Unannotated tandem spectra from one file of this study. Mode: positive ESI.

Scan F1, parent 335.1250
90.976  1.9%, 186.916  19.3%, 202.896  23.7%, 202.914  10.1%, 269.042  12.1%, 273.213  20.0%, 273.269  1.3%, 317.131  3.5%, 335.124  100.0%

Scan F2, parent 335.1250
45.032  5.6%, 90.976  12.9%, 91.129  2.2%, 100.073  15.2%, 153.122  1.8%, 215.106  7.6%, 258.987  11.0%, 279.058  0.8%, 303.228  1.5%, 317.210  5.9%, 335.123  100.0%

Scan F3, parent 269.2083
69.068  40.4%, 73.038  80.7%, 85.029  72.9%, 134.120  10.0%, 202.098  16.5%, 226.248  41.0%, 269.209  100.0%

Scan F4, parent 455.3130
55.055  2.1%, 90.976  5.1%, 171.003  4.8%, 194.088  10.1%, 290.780  2.9%, 315.157  2.8%, 317.899  6.1%, 321.178  3.7%, 329.729  0.9%, 337.205  2.9%, 364.792  19.3%, 364.846  1.1%, 375.086  1.8%, 395.087  11.8%, 409.844  9.3%, 410.790  1.3%, 455.314  100.0%

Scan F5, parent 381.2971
46.064  16.5%, 203.024  25.3%, 203.078  1.6%, 288.801  15.6%, 311.051  4.0%, 318.791  10.4%, 318.824  1.6%, 361.107  2.8%, 363.232  6.1%, 381.296  100.0%

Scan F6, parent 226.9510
90.977  100.0%, 167.020  12.8%, 197.059  4.3%

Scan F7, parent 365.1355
45.033  18.5%, 45.054  1.0%, 69.032  12.4%, 97.100  3.2%, 161.994  5.5%, 176.899  4.7%, 243.094  2.2%, 262.211  8.6%, 277.056  4.2%, 278.133  3.2%, 287.911  7.7%, 293.054  12.4%, 297.138  3.3%, 307.267  1.9%, 319.788  16.9%, 319.814  4.9%, 319.840  2.4%, 320.208  9.3%, 334.181  1.5%, 365.134  100.0%

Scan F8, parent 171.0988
52.940  85.3%, 54.946  44.3%, 57.048  91.5%, 57.935  100.0%, 57.965  5.0%, 59.048  30.4%, 69.069  86.0%, 86.945  89.2%, 86.969  6.2%, 94.969  20.7%, 97.936  47.5%, 137.965  26.6%

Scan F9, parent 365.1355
45.032  7.1%, 64.978  4.4%, 95.085  11.3%, 105.034  7.9%, 157.096  2.9%, 177.125  2.5%, 193.057  8.7%, 211.092  13.5%, 226.909  19.8%, 249.251  11.1%, 281.171  3.4%, 320.787  1.5%, 321.131  6.1%, 338.798  19.2%, 365.136  100.0%

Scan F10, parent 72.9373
41.039  10.1%, 42.038  13.6%, 43.018  34.3%, 44.049  52.4%, 44.997  5.2%, 45.034  77.1%, 46.065  7.2%, 55.054  15.7%, 55.935  100.0%, 55.955  9.1%, 72.937  77.1%

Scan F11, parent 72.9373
41.041  28.7%, 43.018  16.6%, 44.050  24.9%, 44.997  17.2%, 45.034  60.1%, 45.052  16.9%, 46.065  13.3%, 55.934  100.0%, 72.938  78.8%

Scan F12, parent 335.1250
80.946  15.8%, 83.086  13.5%, 89.055  3.8%, 90.975  7.5%, 93.974  3.0%, 100.110  7.4%, 149.134  14.1%, 163.074  24.0%, 173.049  13.5%, 173.080  2.0%, 218.148  15.0%, 221.176  4.7%, 229.908  11.0%, 229.940  2.0%, 290.142  4.1%, 303.193  11.4%, 303.230  12.1%, 315.036  13.1%, 317.198  10.4%, 335.124  100.0%

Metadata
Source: Homo sapiens
Instrument: 6545 Q-TOF LC/MS
Title: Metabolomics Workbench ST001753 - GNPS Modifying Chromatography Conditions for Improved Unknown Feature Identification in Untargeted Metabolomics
